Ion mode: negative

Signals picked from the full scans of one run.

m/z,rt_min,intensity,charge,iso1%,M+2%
1130.830,17.11,1.9e1,-,-,-
599.384,17.11,1.9e1,-,-,-
1151.824,17.12,3.3e1,-,-,-
678.406,17.12,3.2e1,-,-,-
983.790,17.12,2.0e1,-,-,-
1027.783,17.12,1.8e1,-,-,-
998.783,17.12,2.7e1,-,-,-
423.316,17.12,2.0e1,-,-,-
1086.813,17.12,1.8e1,-,-,-
1066.722,17.13,4.5e1,-,-,-
993.794,17.13,4.2e1,-,-,-
711.497,17.13,3.8e1,-,-,-
900.668,17.13,2.3e1,-,-,-
1296.919,17.14,5.0e1,-,-,-
985.786,17.14,3.0e1,-,-,-
1043.755,17.14,1.7e1,-,-,-
1252.907,17.14,1.6e1,-,-,-
1050.760,17.15,3.2e1,-,-,-
586.369,17.15,2.5e1,-,-,-
1311.951,17.15,1.7e1,-,-,-
878.641,17.15,1.3e1,-,-,-
1142.831,17.16,4.4e1,-,-,-
997.780,17.16,3.3e1,-,-,-
1179.816,17.16,2.6e1,-,-,-
1085.819,17.16,2.3e1,-,-,-
482.338,17.17,4.8e1,-,-,-
1047.770,17.17,4.7e1,-,-,-
1123.862,17.17,4.5e1,-,-,-
199.857,17.17,4.3e1,-,-,-
1351.972,17.17,3.6e1,-,-,-
1226.881,17.17,3.3e1,1,79,-
395.265,17.17,2.5e1,-,-,-
368.980,17.17,1.4e1,-,-,-
1209.877,17.18,4.6e1,1,84,-
1162.853,17.18,4.3e1,-,-,-
1137.850,17.18,3.9e1,-,-,-
144.926,17.18,3.3e1,-,-,-
1007.754,17.18,3.2e1,-,-,-
983.770,17.18,3.1e1,-,-,-
925.234,17.18,3.0e1,-,-,-
1176.838,17.18,2.8e1,-,-,-
1171.829,17.18,2.2e1,-,-,-
1099.824,17.18,2.2e1,-,-,-
1131.846,17.18,4.1e1,-,-,-
819.577,17.18,2.3e1,-,-,-
1005.770,17.18,1.9e1,-,-,-
1084.817,17.18,1.4e1,-,-,-
963.775,17.19,3.6e1,-,-,-
1175.874,17.19,3.1e1,-,-,-
1085.795,17.19,2.7e1,-,-,-
1254.889,17.19,2.3e1,-,-,-
1130.868,17.19,2.2e1,-,-,-
1025.743,17.19,1.6e1,-,-,-
1049.790,17.20,4.8e1,-,-,-
1297.934,17.20,4.1e1,-,-,-
889.674,17.20,3.8e1,-,-,-
953.780,17.20,3.8e1,-,-,-
917.689,17.20,3.6e1,-,-,-
1267.919,17.20,3.2e1,-,-,-
1087.802,17.20,2.9e1,-,-,-
1199.909,17.20,1.7e1,-,-,-
1058.790,17.20,1.5e1,-,-,-
134.895,17.21,5.3e1,-,-,-
1282.934,17.21,4.3e1,-,-,-
691.516,17.21,3.2e1,-,-,-
1146.856,17.21,2.7e1,-,-,-
1000.802,17.21,2.5e1,-,-,-
485.280,17.22,5.4e1,-,-,-
1162.871,17.22,5.3e1,-,-,-
1079.731,17.22,3.5e1,-,-,-
1159.860,17.22,3.0e1,-,-,-
1311.948,17.22,2.5e1,-,-,-
944.699,17.22,1.9e1,-,-,-
169.876,17.22,1.4e1,-,-,-
160.913,17.22,1.3e1,-,-,-
1117.832,17.23,4.9e1,-,-,-
1195.847,17.23,3.3e1,-,-,-
997.772,17.23,5.1e1,-,-,-
1700.167,17.23,3.6e1,-,-,-
114.934,17.23,2.5e1,-,-,-
1027.801,17.23,1.8e1,-,-,-
1183.863,17.23,1.8e1,-,-,-
1136.868,17.24,5.4e1,-,-,-
1145.851,17.24,4.4e1,-,-,-
627.440,17.24,3.7e1,-,-,-
1240.896,17.24,3.4e1,-,-,-
1352.995,17.24,3.3e1,-,-,-
1118.863,17.24,3.2e1,-,-,-
1144.864,17.24,3.1e1,-,-,-
1061.799,17.24,3.0e1,-,-,-
1103.821,17.25,4.7e1,-,-,-
982.776,17.25,4.5e1,-,-,-
1048.794,17.25,4.1e1,-,-,-
930.664,17.25,3.8e1,-,-,-
807.632,17.25,3.8e1,-,-,-
700.507,17.25,3.1e1,-,-,-
1036.752,17.25,3.0e1,-,-,-
925.215,17.25,3.0e1,-,-,-
910.737,17.25,2.9e1,-,-,-
1076.779,17.25,2.0e1,-,-,-
1069.761,17.25,1.8e1,-,-,-
1099.812,17.26,2.8e1,-,-,-
1116.804,17.26,2.3e1,-,-,-
1165.835,17.26,2.2e1,-,-,-
926.231,17.26,2.2e1,-,-,-
993.776,17.27,5.7e1,-,-,-
1101.807,17.27,5.1e1,-,-,-
1253.898,17.27,3.0e1,-,-,-
1000.819,17.27,2.3e1,-,-,-
911.725,17.27,1.8e1,-,-,-
903.678,17.28,4.5e1,-,-,-
1049.767,17.28,4.3e1,-,-,-
1281.933,17.28,4.2e1,-,-,-
1102.824,17.28,4.1e1,-,-,-
1268.918,17.28,3.4e1,-,-,-
1008.798,17.28,2.3e1,-,-,-
685.497,17.29,4.2e1,-,-,-
1296.936,17.29,4.1e1,-,-,-
1155.852,17.29,3.5e1,-,-,-
1012.806,17.29,3.3e1,-,-,-
1212.893,17.29,2.7e1,-,-,-
713.509,17.29,2.2e1,-,-,-
918.687,17.29,2.2e1,-,-,-
845.595,17.29,2.1e1,-,-,-
1160.874,17.29,2.0e1,-,-,-
1225.886,17.29,4.9e1,-,-,-
1129.836,17.29,3.5e1,1,67,-
1351.992,17.29,3.3e1,-,-,-
930.685,17.29,3.2e1,-,-,-
1339.993,17.29,2.2e1,-,-,-
1056.735,17.29,2.0e1,-,-,-
1141.836,17.30,5.0e1,-,-,-
1065.727,17.30,4.9e1,-,-,-
481.326,17.30,3.5e1,-,-,-
1353.986,17.30,2.4e1,-,-,-
655.497,17.30,2.2e1,-,-,-
848.611,17.30,1.8e1,-,-,-
1297.918,17.31,3.6e1,-,-,-
845.626,17.31,3.0e1,-,-,-
182.988,17.31,2.0e1,-,-,-
1217.885,17.31,1.6e1,-,-,-
467.349,17.32,4.7e1,-,-,-
1143.851,17.32,3.4e1,-,-,-
831.585,17.32,3.4e1,-,-,-
760.603,17.33,2.4e1,-,-,-
999.789,17.34,4.3e1,-,-,-
994.776,17.34,3.2e1,-,-,-
1337.995,17.34,3.0e1,-,-,-
1156.832,17.34,2.9e1,-,-,-
1199.946,17.34,1.7e1,-,-,-
1027.731,17.34,1.4e1,-,-,-
1310.913,17.34,2.6e1,-,-,-
1132.823,17.34,2.6e1,-,-,-
925.675,17.34,2.1e1,-,-,-
1048.769,17.35,5.0e1,-,-,-
691.517,17.35,4.3e1,-,-,-
1338.966,17.35,3.7e1,-,-,-
144.924,17.35,3.6e1,-,-,-
1352.990,17.35,3.4e1,-,-,-
1011.801,17.36,4.6e1,-,-,-
1162.885,17.36,4.1e1,-,-,-
1163.855,17.36,3.5e1,-,-,-
985.785,17.36,3.3e1,-,-,-
1151.852,17.36,2.9e1,-,-,-
136.895,17.36,2.4e1,-,-,-
1241.885,17.36,2.3e1,-,-,-
1058.788,17.36,2.2e1,-,-,-
600.377,17.36,2.2e1,-,-,-
1128.814,17.36,2.1e1,-,-,-
1311.977,17.36,2.1e1,-,-,-
874.666,17.36,1.8e1,-,-,-
573.438,17.37,6.2e1,-,-,-
1034.744,17.37,5.3e1,-,-,-
909.714,17.37,4.0e1,-,-,-
1283.950,17.37,2.9e1,-,-,-
910.734,17.37,1.9e1,-,-,-
1075.757,17.37,1.9e1,-,-,-
102.933,17.37,1.2e1,-,-,-
1117.844,17.38,3.9e1,1,109,-
1173.842,17.38,2.6e1,-,-,-
1225.869,17.39,4.4e1,-,-,-
831.601,17.39,3.9e1,-,-,-
1282.915,17.39,3.0e1,-,-,-
860.577,17.39,3.0e1,-,-,-
773.586,17.39,2.9e1,-,-,-
1129.816,17.39,2.7e1,-,-,-
1036.762,17.39,2.6e1,-,-,-
1298.925,17.39,2.2e1,-,-,-
599.366,17.40,4.3e1,-,-,-
701.483,17.40,2.5e1,-,-,-
486.297,17.40,1.8e1,-,-,-
929.683,17.40,4.5e1,-,-,-
1351.975,17.40,3.1e1,-,-,-
847.612,17.40,3.0e1,-,-,-
1354.005,17.40,2.2e1,-,-,-
1047.781,17.41,5.6e1,1,86,-
1101.809,17.41,4.8e1,-,-,-
199.852,17.41,4.8e1,-,-,-
1197.905,17.41,4.5e1,-,-,-
829.610,17.41,4.3e1,1,62,-
1195.854,17.41,3.5e1,1,90,-
931.671,17.41,3.1e1,-,-,-
1000.800,17.41,2.8e1,-,-,-
983.791,17.41,2.6e1,-,-,-
886.659,17.41,1.9e1,-,-,-
1006.812,17.41,1.1e1,-,-,-
1108.834,17.42,5.3e1,-,-,-
1161.862,17.42,5.2e1,-,-,-
1179.841,17.42,4.6e1,-,-,-
1104.848,17.42,4.0e1,-,-,-
1012.787,17.42,3.9e1,-,-,-
1267.905,17.42,3.7e1,-,-,-
985.801,17.42,3.2e1,-,-,-
627.437,17.42,2.9e1,-,-,-
1163.875,17.42,2.7e1,-,-,-
1253.893,17.42,2.6e1,-,-,-
801.583,17.42,2.3e1,-,-,-
1354.991,17.42,2.0e1,-,-,-
881.716,17.42,1.5e1,-,-,-
1088.797,17.42,1.3e1,-,-,-
1145.860,17.43,4.7e1,-,-,-
199.848,17.43,4.1e1,-,-,-
1337.969,17.43,3.8e1,-,-,-
1127.814,17.43,3.7e1,-,-,-
1057.784,17.43,3.2e1,-,-,-
114.940,17.43,2.5e1,-,-,-
1116.832,17.43,2.3e1,-,-,-
1174.840,17.43,1.9e1,-,-,-
1297.916,17.44,4.7e1,-,-,-
997.786,17.44,3.3e1,-,-,-
817.549,17.44,3.0e1,-,-,-
1240.892,17.44,2.8e1,-,-,-
686.490,17.44,2.0e1,-,-,-
1295.912,17.45,5.7e1,-,-,-
1281.920,17.45,4.6e1,-,-,-
1049.805,17.45,3.2e1,-,-,-
1009.788,17.45,2.7e1,-,-,-
918.696,17.45,2.2e1,-,-,-
1309.923,17.45,3.5e1,-,-,-
1079.782,17.45,3.1e1,-,-,-
1211.868,17.45,2.8e1,-,-,-
1100.814,17.45,2.3e1,-,-,-
672.515,17.45,1.9e1,-,-,-
1143.826,17.46,3.2e1,-,-,-
1064.774,17.46,2.9e1,-,-,-
719.477,17.46,2.8e1,-,-,-
930.687,17.46,2.6e1,-,-,-
831.611,17.46,2.6e1,-,-,-
986.795,17.46,2.6e1,-,-,-
1323.950,17.46,2.5e1,-,-,-
1075.795,17.46,2.0e1,-,-,-
735.536,17.46,2.0e1,-,-,-
1034.749,17.47,5.0e1,-,-,-
807.611,17.47,3.5e1,-,-,-
925.219,17.47,2.9e1,-,-,-
1153.844,17.47,1.9e1,-,-,-
438.347,17.47,1.8e1,-,-,-
1296.920,17.48,4.3e1,1,87,-
1012.801,17.48,3.4e1,-,-,-
1239.885,17.48,3.0e1,-,-,-
486.281,17.48,1.7e1,-,-,-
916.685,17.49,5.1e1,-,-,-
1007.769,17.49,3.2e1,-,-,-
1233.838,17.49,1.9e1,-,-,-
1062.798,17.49,1.7e1,-,-,-
1302.903,17.49,1.7e1,-,-,-
845.602,17.50,5.7e1,-,-,-
1198.889,17.50,3.2e1,-,-,-
930.651,17.50,2.0e1,-,-,-
1155.849,17.50,1.8e1,-,-,-
1015.795,17.50,1.5e1,-,-,-
1285.905,17.50,1.3e1,-,-,-
902.681,17.51,5.8e1,-,-,-
1063.786,17.51,4.8e1,-,-,-
919.663,17.51,3.5e1,-,-,-
1219.815,17.51,3.2e1,-,-,-
1269.911,17.51,3.0e1,-,-,-
1220.801,17.51,2.9e1,-,-,-
1137.834,17.51,2.5e1,-,-,-
1101.829,17.51,4.8e1,-,-,-
1131.828,17.51,4.4e1,-,-,-
1337.993,17.51,4.2e1,-,-,-
919.687,17.51,2.9e1,-,-,-
925.692,17.51,2.8e1,-,-,-
964.764,17.51,2.8e1,-,-,-
395.266,17.51,2.4e1,-,-,-
1268.936,17.52,3.2e1,-,-,-
1339.957,17.52,3.1e1,-,-,-
1022.761,17.52,3.0e1,-,-,-
899.691,17.52,2.9e1,-,-,-
1019.792,17.52,2.7e1,-,-,-
1253.933,17.52,2.7e1,-,-,-
1195.890,17.52,2.7e1,-,-,-
1115.832,17.52,2.3e1,-,-,-
1353.979,17.52,2.1e1,-,-,-
1055.749,17.52,2.1e1,-,-,-
886.681,17.52,1.5e1,-,-,-
134.895,17.53,4.9e1,-,-,-
759.610,17.53,4.8e1,-,-,-
1162.862,17.53,4.6e1,-,-,-
982.779,17.53,4.5e1,-,-,-
437.341,17.53,3.9e1,-,-,-
1209.869,17.53,3.7e1,1,81,-
1155.826,17.53,3.0e1,-,-,-
1099.799,17.53,3.0e1,-,-,-
998.792,17.53,2.9e1,-,-,-
1206.794,17.53,1.4e1,-,-,-
845.610,17.54,5.1e1,-,-,-
903.669,17.54,4.1e1,-,-,-
807.617,17.54,3.5e1,-,-,-
1143.834,17.54,3.4e1,-,-,-
1104.854,17.54,3.3e1,-,-,-
1078.780,17.54,2.8e1,-,-,-
691.531,17.54,2.3e1,-,-,-
1155.849,17.54,1.8e1,-,-,-
887.681,17.55,6.0e1,-,-,-
452.329,17.55,5.2e1,-,-,-
1223.864,17.55,3.9e1,1,80,-
1338.991,17.55,3.6e1,-,-,-
1127.831,17.55,2.8e1,-,-,-
1152.841,17.55,2.6e1,-,-,-
1168.830,17.55,1.1e1,-,-,-
1701.185,17.56,4.2e1,-,-,-
846.600,17.56,3.8e1,-,-,-
889.682,17.56,3.6e1,-,-,-
1253.892,17.56,2.8e1,-,-,-
685.501,17.56,4.9e1,-,-,-
845.596,17.56,4.3e1,-,-,-
1101.806,17.56,3.8e1,-,-,-
1129.824,17.56,2.7e1,-,-,-
902.669,17.57,6.1e1,-,-,-
1161.852,17.57,4.5e1,-,-,-
1146.843,17.57,3.3e1,-,-,-
1281.940,17.57,3.0e1,-,-,-
1014.793,17.57,1.9e1,-,-,-
102.935,17.57,1.7e1,-,-,-
123.904,17.58,4.4e1,-,-,-
1175.887,17.58,2.8e1,-,-,-
182.989,17.58,1.3e1,-,-,-
1700.170,17.59,2.5e1,-,-,-
953.746,17.59,2.5e1,-,-,-
1177.859,17.59,2.4e1,-,-,-
1128.777,17.59,2.2e1,-,-,-
1311.967,17.59,1.6e1,-,-,-
212.840,17.60,4.4e1,-,-,-
207.870,17.60,3.6e1,-,-,-
216.834,17.60,3.1e1,-,-,-
1057.742,17.60,3.1e1,-,-,-
1167.850,17.60,2.0e1,-,-,-
899.670,17.60,1.9e1,-,-,-
325.180,17.60,1.8e1,-,-,-
1055.737,17.61,4.2e1,-,-,-
1054.713,17.61,3.7e1,-,-,-
707.463,17.61,2.5e1,-,-,-
453.335,17.61,1.7e1,-,-,-
130.933,17.62,5.0e1,-,-,-
953.767,17.62,4.6e1,-,-,-
1047.767,17.62,3.6e1,-,-,-
1013.782,17.62,3.6e1,-,-,-
125.901,17.62,3.3e1,-,-,-
1000.818,17.62,3.1e1,-,-,-
207.865,17.62,2.7e1,-,-,-
1071.794,17.62,2.5e1,-,-,-
1100.807,17.62,2.0e1,-,-,-
395.260,17.62,1.9e1,-,-,-
1083.838,17.62,1.3e1,-,-,-
485.283,17.62,5.6e1,-,-,-
132.929,17.62,2.7e1,-,-,-
1123.842,17.63,4.4e1,-,-,-
1142.835,17.63,4.2e1,-,-,-
1143.855,17.63,3.6e1,1,64,-
1226.865,17.63,2.5e1,-,-,-
910.727,17.63,2.1e1,-,-,-
782.618,17.63,2.0e1,-,-,-
1022.788,17.63,1.6e1,-,-,-
770.417,17.64,2.9e1,-,-,-
1103.824,17.65,5.4e1,-,-,-
437.337,17.65,3.4e1,-,-,-
1101.831,17.66,4.7e1,-,-,-
713.505,17.66,4.2e1,-,-,-
1132.841,17.66,3.7e1,-,-,-
1087.823,17.66,2.5e1,-,-,-
1255.929,17.66,2.0e1,-,-,-
1010.771,17.66,1.8e1,-,-,-
1265.918,17.66,1.5e1,-,-,-
466.346,17.67,6.1e1,-,-,-
1011.792,17.67,4.8e1,-,-,-
963.763,17.67,4.3e1,1,68,-
781.609,17.67,3.5e1,-,-,-
709.479,17.67,3.5e1,-,-,-
1099.808,17.67,3.3e1,-,-,-
467.343,17.67,3.1e1,-,-,-
585.413,17.67,3.0e1,-,-,-
1177.850,17.67,2.9e1,-,-,-
1169.816,17.67,2.2e1,-,-,-
681.451,17.67,4.9e1,-,-,-
1104.838,17.67,3.7e1,-,-,-
1210.869,17.67,3.1e1,-,-,-
1061.783,17.67,3.1e1,-,-,-
1181.818,17.67,1.9e1,-,-,-
